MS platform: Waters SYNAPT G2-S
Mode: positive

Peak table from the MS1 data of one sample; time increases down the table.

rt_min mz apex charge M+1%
12.31 126.970 2.2e2 - -
12.31 437.471 3.9e2 - -
12.31 171.148 2.3e2 - -
12.32 402.013 2.6e2 - -
12.33 411.513 2.8e2 - -
12.33 131.929 2.2e2 - -
12.33 412.019 2.7e2 - -
12.34 115.957 2.3e2 - -
12.34 411.518 3.0e2 - -
12.35 105.033 2.2e2 - -
12.35 448.305 4.0e2 - -
12.35 104.008 2.2e2 - -
12.35 410.024 2.5e2 - -
12.36 396.536 3.2e2 - -
12.36 131.928 2.8e2 - -
12.37 136.060 2.5e2 - -
12.37 410.018 2.9e2 - -
12.38 412.012 3.1e2 - -
12.38 428.033 3.1e2 - -
12.39 448.298 3.1e2 - -
12.39 97.968 2.9e2 - -
12.40 337.247 2.8e2 - -
12.40 467.193 2.2e2 - -
12.40 98.961 2.5e2 - -
12.40 430.296 3.4e2 - -
12.40 410.022 2.4e2 - -
12.41 448.301 3.0e2 - -
12.41 131.928 2.7e2 - -
12.41 431.291 2.7e2 - -
12.41 413.284 3.9e2 - -
12.41 171.148 2.6e2 - -
12.43 396.540 5.1e2 - -
12.45 98.960 2.9e2 - -
12.48 113.963 4.7e2 1 13
12.49 97.969 2.6e2 - -
12.50 411.517 3.1e2 - -
12.50 104.009 2.4e2 - -
12.50 437.470 4.5e2 - -
12.51 821.026 2.9e2 - -
12.51 171.148 2.6e2 - -
